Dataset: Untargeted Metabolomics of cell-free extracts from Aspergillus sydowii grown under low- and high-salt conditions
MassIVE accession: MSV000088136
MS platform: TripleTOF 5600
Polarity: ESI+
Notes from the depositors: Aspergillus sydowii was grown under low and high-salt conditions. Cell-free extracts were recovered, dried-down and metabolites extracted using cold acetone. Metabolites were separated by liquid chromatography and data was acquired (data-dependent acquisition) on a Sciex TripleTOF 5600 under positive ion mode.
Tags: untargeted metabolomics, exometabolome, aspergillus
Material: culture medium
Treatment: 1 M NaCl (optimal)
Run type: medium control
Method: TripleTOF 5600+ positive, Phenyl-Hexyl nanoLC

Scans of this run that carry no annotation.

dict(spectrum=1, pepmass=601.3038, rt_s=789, mz=np.array([89.061, 103.039, 111.044, 131.068, 133.086, 147.067, 155.071, 171.069, 173.080, 173.088, 175.097, 177.113, 486.256, 541.216]), intensity=np.array([44, 59, 37, 30, 100, 35, 58, 45, 38, 34, 28, 69, 44, 31]))

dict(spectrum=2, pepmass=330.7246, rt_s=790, mz=np.array([123.116, 143.093, 145.051, 168.137, 184.142, 193.138, 202.107, 203.110, 224.131, 245.166, 246.139, 284.182, 302.189, 324.219]), intensity=np.array([49, 33, 27, 24, 21, 24, 100, 24, 16, 14, 28, 45, 14, 24]))

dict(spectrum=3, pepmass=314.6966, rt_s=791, mz=np.array([123.117, 129.055, 133.063, 143.093, 145.050, 169.097, 193.141, 202.105, 216.122, 227.138, 245.151, 250.154, 267.165, 285.189]), intensity=np.array([44, 26, 81, 36, 36, 21, 24, 100, 44, 21, 31, 29, 25, 22]))

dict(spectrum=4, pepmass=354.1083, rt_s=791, mz=np.array([123.119, 145.049, 184.134, 202.108, 228.119, 267.083, 269.096, 285.096, 285.204, 308.045, 313.084, 331.102]), intensity=np.array([6, 5, 4, 19, 5, 8, 34, 5, 4, 5, 100, 8]))

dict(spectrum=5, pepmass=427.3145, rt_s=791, mz=np.array([168.138, 170.143, 185.119, 185.166, 186.170, 202.110, 213.160, 214.162, 215.166, 216.127, 281.133, 356.228, 409.183, 416.220]), intensity=np.array([6, 4, 4, 10, 6, 7, 82, 100, 81, 5, 12, 9, 7, 6]))

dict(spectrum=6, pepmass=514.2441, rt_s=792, mz=np.array([379.108, 407.178, 422.162, 435.166, 440.176, 478.222, 496.241]), intensity=np.array([10, 6, 31, 18, 4, 100, 14]))

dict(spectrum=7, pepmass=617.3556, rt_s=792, mz=np.array([166.158, 216.124, 367.257, 581.378, 617.359]), intensity=np.array([4, 8, 10, 100, 34]))

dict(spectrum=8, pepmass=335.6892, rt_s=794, mz=np.array([123.117, 143.094, 145.051, 184.132, 202.107, 216.125, 227.137, 243.149, 245.147, 284.183, 284.686, 285.186, 302.194, 327.176]), intensity=np.array([36, 29, 18, 13, 100, 15, 12, 16, 22, 20, 11, 16, 14, 13]))

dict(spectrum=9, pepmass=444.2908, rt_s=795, mz=np.array([149.096, 169.107, 173.092, 197.102, 202.110, 213.059, 214.130, 215.118, 284.186, 285.186, 324.137, 369.154, 427.164, 444.293]), intensity=np.array([10, 9, 11, 10, 26, 13, 89, 11, 14, 10, 10, 10, 87, 100]))

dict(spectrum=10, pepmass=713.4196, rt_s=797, mz=np.array([123.116, 159.066, 216.123, 242.140, 285.181, 298.202, 499.302, 538.335, 581.381, 713.422]), intensity=np.array([1, 1, 32, 1, 2, 21, 22, 2, 2, 100]))

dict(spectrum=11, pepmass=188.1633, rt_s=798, mz=np.array([86.099, 117.946, 132.095, 132.105, 141.960, 160.079, 188.166]), intensity=np.array([68, 4, 3, 9, 15, 3, 100]))

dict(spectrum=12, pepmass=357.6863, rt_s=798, mz=np.array([123.117, 143.094, 159.065, 184.133, 202.108, 203.110, 216.123, 217.126, 245.150, 250.155, 324.218, 325.221, 341.242, 342.242]), intensity=np.array([18, 32, 23, 6, 40, 10, 100, 32, 8, 66, 10, 9, 8, 7]))

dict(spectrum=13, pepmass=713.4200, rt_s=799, mz=np.array([123.116, 159.066, 166.160, 216.124, 242.138, 285.184, 298.203, 324.216, 459.265, 499.303, 581.396, 713.420]), intensity=np.array([1, 1, 2, 31, 1, 2, 26, 1, 2, 26, 2, 100]))

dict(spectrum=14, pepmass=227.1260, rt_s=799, mz=np.array([125.096, 135.080, 149.058, 153.093, 163.073, 167.071, 171.103, 181.086, 191.068, 209.079, 209.152, 227.129]), intensity=np.array([4, 3, 3, 2, 3, 2, 7, 36, 7, 14, 2, 100]))

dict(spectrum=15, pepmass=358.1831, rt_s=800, mz=np.array([123.117, 124.119, 143.094, 144.096, 159.064, 202.107, 203.110, 216.122, 217.126, 218.127, 250.154, 251.158, 324.215, 325.221]), intensity=np.array([13, 6, 23, 9, 14, 36, 14, 52, 26, 10, 31, 100, 7, 7]))

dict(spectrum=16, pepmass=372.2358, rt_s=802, mz=np.array([73.048, 123.117, 158.116, 184.133, 202.106, 266.998, 267.999, 282.053, 356.070, 372.238]), intensity=np.array([2, 4, 37, 2, 3, 9, 23, 2, 44, 100]))

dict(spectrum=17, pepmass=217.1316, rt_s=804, mz=np.array([69.073, 89.062, 111.046, 111.118, 129.070, 129.128, 143.087, 147.080, 155.070, 172.113, 173.082, 199.098, 199.167]), intensity=np.array([10, 8, 10, 55, 17, 19, 5, 8, 50, 17, 100, 14, 15]))

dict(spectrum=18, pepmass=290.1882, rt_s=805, mz=np.array([81.067, 123.120, 145.044, 188.128, 188.150, 188.172, 203.110, 209.153, 230.180, 245.127, 245.142, 254.171, 284.182, 284.700]), intensity=np.array([27, 24, 17, 69, 15, 17, 21, 15, 30, 100, 47, 36, 25, 17]))

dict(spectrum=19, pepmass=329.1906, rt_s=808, mz=np.array([123.118, 143.093, 145.049, 202.107, 216.122, 227.138, 245.153, 255.117, 271.265, 283.077, 284.187, 285.182, 301.087, 324.217]), intensity=np.array([13, 9, 9, 36, 6, 7, 10, 6, 9, 100, 7, 8, 7, 6]))

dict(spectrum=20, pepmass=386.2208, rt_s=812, mz=np.array([123.116, 143.094, 145.050, 172.134, 184.132, 202.108, 216.124, 250.155, 274.127, 279.157, 284.185, 285.185, 299.053, 324.219]), intensity=np.array([43, 28, 18, 39, 17, 100, 54, 40, 26, 57, 27, 23, 20, 19]))

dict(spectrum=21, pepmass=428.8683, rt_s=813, mz=np.array([123.114, 143.093, 145.039, 202.108, 227.142, 228.120, 235.108, 285.194, 337.079, 341.017, 341.041, 383.099, 383.125, 389.138]), intensity=np.array([17, 14, 17, 58, 25, 21, 22, 31, 20, 100, 20, 48, 18, 14]))

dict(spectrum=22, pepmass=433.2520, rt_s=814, mz=np.array([123.116, 124.120, 159.065, 160.068, 177.098, 202.108, 216.121, 217.124, 218.126, 219.131, 243.146, 301.209, 430.241, 433.250]), intensity=np.array([2, 2, 1, 1, 1, 1, 12, 15, 16, 10, 1, 1, 3, 100]))

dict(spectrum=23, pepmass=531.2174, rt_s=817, mz=np.array([129.054, 135.081, 165.076, 209.038, 233.078, 299.151, 321.137, 359.129, 377.138, 379.081, 397.092, 415.137, 433.138, 511.210]), intensity=np.array([7, 17, 21, 12, 8, 14, 12, 9, 100, 12, 10, 9, 27, 34]))

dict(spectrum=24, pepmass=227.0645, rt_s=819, mz=np.array([135.117, 139.113, 141.091, 151.105, 153.023, 153.141, 177.122, 181.133, 182.114, 191.106, 199.079, 209.047, 209.119, 209.144]), intensity=np.array([16, 6, 9, 6, 8, 9, 6, 9, 9, 6, 5, 100, 19, 23]))

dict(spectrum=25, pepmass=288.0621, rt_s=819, mz=np.array([100.076, 123.117, 156.138, 158.976, 172.106, 202.108, 214.031, 224.009, 229.021, 242.033, 242.061, 247.028, 270.058, 288.063]), intensity=np.array([18, 24, 28, 19, 15, 25, 28, 15, 33, 17, 17, 100, 33, 69]))

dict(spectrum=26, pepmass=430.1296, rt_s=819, mz=np.array([123.117, 159.065, 216.124, 366.115, 370.108, 384.120, 412.120, 430.132]), intensity=np.array([5, 4, 100, 4, 8, 5, 82, 21]))

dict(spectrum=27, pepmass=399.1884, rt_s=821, mz=np.array([193.070, 202.111, 211.088, 216.117, 255.241, 353.178, 381.173, 399.185]), intensity=np.array([2, 3, 23, 2, 2, 2, 36, 100]))

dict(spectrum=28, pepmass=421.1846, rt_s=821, mz=np.array([171.098, 233.077, 250.154, 285.175, 339.157, 359.129, 362.039, 383.163, 401.176]), intensity=np.array([5, 19, 6, 4, 7, 5, 6, 100, 83]))

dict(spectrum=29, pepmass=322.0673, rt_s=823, mz=np.array([123.116, 143.093, 145.050, 188.984, 193.143, 202.108, 203.109, 234.015, 245.039, 258.178, 259.169, 271.189, 272.179, 303.203]), intensity=np.array([39, 23, 30, 61, 27, 100, 23, 63, 23, 45, 25, 25, 40, 24]))

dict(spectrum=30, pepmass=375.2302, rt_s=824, mz=np.array([123.117, 143.094, 190.123, 202.107, 216.124, 228.123, 243.147, 245.152, 250.153, 268.999, 270.997, 284.684, 359.067, 367.256]), intensity=np.array([28, 20, 10, 81, 15, 11, 20, 12, 11, 29, 43, 10, 100, 11]))
